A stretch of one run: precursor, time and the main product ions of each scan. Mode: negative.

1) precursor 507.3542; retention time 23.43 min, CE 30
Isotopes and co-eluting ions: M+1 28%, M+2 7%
54.9030(0.16);59.0139(1.00);59.0173(0.19);180.8751(0.17);191.0340(0.17);265.2224(0.18);266.8540(0.19)

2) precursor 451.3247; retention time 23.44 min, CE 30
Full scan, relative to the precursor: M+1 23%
54.9070(0.07);61.9887(0.12);121.0294(1.00);141.0179(0.07);146.9662(0.11);235.7874(0.08);243.8398(0.08);292.1706(0.09)

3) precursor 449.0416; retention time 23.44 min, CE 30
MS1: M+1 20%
121.0297(0.50);141.0170(0.37);142.8604(0.20);203.0322(1.00)

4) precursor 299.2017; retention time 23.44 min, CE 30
50.9939(0.15);59.0139(0.43);137.8535(0.15);161.8512(0.16);217.0036(0.56);239.1609(0.22);299.2024(1.00)

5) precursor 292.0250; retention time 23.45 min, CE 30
59.0140(0.66);61.9882(1.00);193.1601(0.47);248.2020(0.55)

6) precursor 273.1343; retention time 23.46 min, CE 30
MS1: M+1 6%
57.4895(0.42);96.0926(0.45);111.5395(0.42);128.2354(0.45);134.9490(0.43);166.6058(0.49);197.7450(0.49);273.1328(1.00)

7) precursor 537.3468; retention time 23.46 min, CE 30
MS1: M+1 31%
83.2091(0.89);83.4915(1.00);84.4812(0.79);92.6494(0.81)

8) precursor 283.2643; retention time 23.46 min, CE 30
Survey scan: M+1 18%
283.1831(0.01);283.2644(1.00);283.3296(0.01);283.3468(0.01)

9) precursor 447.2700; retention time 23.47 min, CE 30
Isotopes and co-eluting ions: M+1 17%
59.0136(0.36);108.0257(0.27);118.9698(0.35);130.0458(0.32);179.9496(0.32);283.2643(1.00);348.4329(0.32);365.2679(0.90)

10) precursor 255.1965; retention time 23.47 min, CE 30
255.2045(0.03);255.2329(1.00)

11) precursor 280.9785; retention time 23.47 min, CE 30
81.9813(0.25);116.9725(1.00);259.8025(0.31)

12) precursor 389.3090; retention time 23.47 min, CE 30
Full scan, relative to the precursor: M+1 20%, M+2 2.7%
59.0139(1.00);143.9915(0.04)

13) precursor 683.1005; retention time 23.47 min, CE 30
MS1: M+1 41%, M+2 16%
116.1253(0.91);178.0466(0.87);205.0483(0.93);613.4915(1.00)

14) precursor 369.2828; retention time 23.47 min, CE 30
59.0138(0.61);61.9883(0.23);78.0061(0.21);78.0570(0.21);107.8910(0.23);174.9811(0.20);369.2806(1.00)

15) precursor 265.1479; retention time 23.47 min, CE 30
117.9434(0.08);120.1535(0.10);121.0294(1.00);265.1481(0.42)

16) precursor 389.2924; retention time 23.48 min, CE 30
59.0138(1.00);143.9917(0.04)

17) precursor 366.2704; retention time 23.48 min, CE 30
61.9883(0.21);80.1139(0.14);118.9918(0.17);119.9471(0.66);121.0294(1.00);141.0172(0.17);203.0332(0.50);255.3102(0.13);284.2683(0.51)

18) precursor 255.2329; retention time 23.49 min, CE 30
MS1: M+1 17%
255.1618(0.01);255.2045(0.03);255.2329(1.00);255.2874(0.01);255.3030(0.01)

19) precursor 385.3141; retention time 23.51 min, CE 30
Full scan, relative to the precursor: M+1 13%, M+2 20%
90.2178(0.52);127.1981(0.54);369.2780(1.00)

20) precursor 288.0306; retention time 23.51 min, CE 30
59.0139(1.00);185.9622(0.02);203.9732(0.15);227.9733(0.15);228.9805(0.04)

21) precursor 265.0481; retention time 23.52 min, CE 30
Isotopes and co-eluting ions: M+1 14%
85.8788(0.11);109.0877(0.10);121.0296(1.00)

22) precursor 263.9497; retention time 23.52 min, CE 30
50.4203(0.83);51.4873(0.77);55.3991(1.00);58.6457(0.81);106.6178(0.92);151.9502(0.77)

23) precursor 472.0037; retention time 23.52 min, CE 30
61.9884(0.36);143.9918(1.00);153.0032(0.22);457.4247(0.27)

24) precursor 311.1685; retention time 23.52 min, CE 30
61.0855(0.28);83.0253(0.40);223.2069(0.89);267.1989(0.39);268.7886(0.28);311.1705(1.00)

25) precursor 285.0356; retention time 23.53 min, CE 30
59.0137(0.18);88.0064(0.05);90.0915(0.04);121.0295(1.00);141.0168(0.06);203.0328(0.30)

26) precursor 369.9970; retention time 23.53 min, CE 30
59.0140(1.00);61.9885(0.62);77.0964(0.22);141.0171(0.57)

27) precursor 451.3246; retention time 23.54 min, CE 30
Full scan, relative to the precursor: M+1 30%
57.5208(0.07);61.9883(0.10);88.2168(0.07);121.0293(1.00);223.7209(0.08);333.0403(0.07)

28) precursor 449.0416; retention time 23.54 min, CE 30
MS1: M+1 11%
121.0299(0.46);130.1656(0.14);141.0171(0.26);143.0759(0.16);203.0330(1.00);239.7912(0.15);319.3098(0.17)

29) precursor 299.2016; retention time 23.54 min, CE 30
59.0139(0.38);99.0175(0.17);217.0036(0.55);299.2021(1.00)

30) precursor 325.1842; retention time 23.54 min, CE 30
52.9427(0.19);59.0139(0.25);101.8765(0.19);325.1833(1.00)

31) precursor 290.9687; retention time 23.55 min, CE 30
59.0138(0.11);61.9883(1.00);127.0011(0.09);141.0168(0.05);184.9547(0.04)

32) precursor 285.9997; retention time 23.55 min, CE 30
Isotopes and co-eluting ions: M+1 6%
59.0138(1.00);122.0330(0.19);145.9630(0.10);201.9806(0.13)

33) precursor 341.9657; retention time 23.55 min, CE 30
68.9956(0.21);112.9855(1.00);119.9476(0.15);211.2134(0.16)

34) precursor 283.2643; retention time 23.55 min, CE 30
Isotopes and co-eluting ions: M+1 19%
283.1831(0.01);283.2643(1.00);283.3465(0.01)

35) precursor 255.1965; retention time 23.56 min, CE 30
255.2042(0.03);255.2329(1.00)

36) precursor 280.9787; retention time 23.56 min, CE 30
116.9726(1.00);159.8448(0.20)

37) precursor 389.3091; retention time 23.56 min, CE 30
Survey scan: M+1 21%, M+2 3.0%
59.0139(1.00);143.9914(0.04)

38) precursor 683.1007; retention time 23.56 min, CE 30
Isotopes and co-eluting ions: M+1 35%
85.9021(0.82);129.1065(1.00);178.9023(0.83);254.3141(0.80);521.4142(0.95)

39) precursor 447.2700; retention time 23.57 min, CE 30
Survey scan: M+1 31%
104.1248(0.24);119.9468(0.39);141.0166(0.29);283.2654(1.00);360.9817(0.23);365.2666(0.67)

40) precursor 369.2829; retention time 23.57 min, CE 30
59.0138(0.51);61.9883(0.48);99.0090(0.52);242.2929(0.17);310.9661(0.18);369.2831(1.00)

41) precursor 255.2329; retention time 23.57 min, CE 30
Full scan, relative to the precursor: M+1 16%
255.1620(0.01);255.2048(0.03);255.2330(1.00);255.3041(0.01)

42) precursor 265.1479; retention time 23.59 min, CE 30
121.0297(1.00);216.0669(0.10);219.7106(0.10);265.1480(0.44)

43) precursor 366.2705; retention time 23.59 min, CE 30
61.9884(0.29);119.9471(0.60);121.0293(1.00);203.0326(0.62);284.2688(0.50);308.9693(0.21)

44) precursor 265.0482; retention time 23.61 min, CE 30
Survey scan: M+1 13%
121.0293(1.00);132.8538(0.11);147.0790(0.10);196.8243(0.10)

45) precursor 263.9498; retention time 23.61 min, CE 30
52.9906(1.00);55.9588(0.85);66.0495(0.83);74.0641(0.88);88.9246(0.80);88.9680(0.83);89.9909(0.85);93.9299(0.86);139.1619(0.88);161.9169(0.79);166.9444(0.80);204.1196(0.92);232.8819(0.81);241.7610(0.78)

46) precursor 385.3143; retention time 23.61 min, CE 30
50.8809(0.37);59.8785(0.39);65.2833(0.34);196.5397(0.38);242.6260(0.38);369.2851(1.00)

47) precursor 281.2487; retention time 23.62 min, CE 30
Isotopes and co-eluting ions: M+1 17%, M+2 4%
116.9724(0.06);281.2487(1.00)

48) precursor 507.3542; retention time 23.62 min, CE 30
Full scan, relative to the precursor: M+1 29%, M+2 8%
59.0139(1.00);76.4685(0.20);115.5725(0.23);136.3298(0.23);298.5754(0.23);349.4656(0.22)

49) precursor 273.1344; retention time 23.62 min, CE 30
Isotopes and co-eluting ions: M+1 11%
95.0125(0.90);109.4720(0.85);149.8611(1.00);273.1365(0.93)

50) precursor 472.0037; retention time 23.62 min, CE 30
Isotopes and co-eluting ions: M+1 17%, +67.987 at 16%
61.9883(0.34);143.9916(1.00);299.9935(0.25)

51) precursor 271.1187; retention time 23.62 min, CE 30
151.1156(1.00);225.9160(0.88);271.1167(0.91)

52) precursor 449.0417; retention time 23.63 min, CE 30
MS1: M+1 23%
55.9909(0.16);67.9693(0.15);121.0295(0.64);141.0174(0.26);173.1387(0.17);203.0329(1.00);258.0403(0.17);359.3319(0.15)

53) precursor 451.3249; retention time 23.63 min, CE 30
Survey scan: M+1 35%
61.9884(0.16);121.0294(1.00);146.9665(0.14);206.0077(0.14)

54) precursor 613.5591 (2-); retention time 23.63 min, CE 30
130.5425(0.17);203.0334(0.19);283.2639(1.00);453.3147(0.18);573.6543(0.17);696.8326(0.20);736.3749(0.20)

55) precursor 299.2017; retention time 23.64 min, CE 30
51.0241(0.27);59.0139(0.59);107.8804(0.19);217.0037(0.44);230.0338(0.21);299.2004(1.00)

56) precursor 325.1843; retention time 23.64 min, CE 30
52.5824(0.19);72.7223(0.23);325.1849(1.00)

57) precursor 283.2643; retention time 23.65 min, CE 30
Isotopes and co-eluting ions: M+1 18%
283.1833(0.01);283.2644(1.00);283.3295(0.01);283.3465(0.01)

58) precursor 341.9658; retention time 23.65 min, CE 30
49.9992(0.17);61.0913(0.15);61.9885(0.30);68.9957(0.28);112.9856(1.00);138.0496(0.18)

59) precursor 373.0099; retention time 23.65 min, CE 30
59.0140(0.24);61.9883(1.00);87.0109(0.15);121.9386(0.15);127.0012(0.38);141.0171(0.29);303.3592(0.16)

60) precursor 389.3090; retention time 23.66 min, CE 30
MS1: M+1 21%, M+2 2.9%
59.0139(1.00);143.9915(0.04)

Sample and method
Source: Caenorhabditis elegans
MS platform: Thermo Orbitrap ID-X Tribrid
Time: day 1 adult
Method: negative mode lipidomics, C18
Medium: NGM plates with OP50, 51 mM NaCl
Genotype: osm-8(dr170) mutant
Material: whole worms (day 1 adults)
Sample: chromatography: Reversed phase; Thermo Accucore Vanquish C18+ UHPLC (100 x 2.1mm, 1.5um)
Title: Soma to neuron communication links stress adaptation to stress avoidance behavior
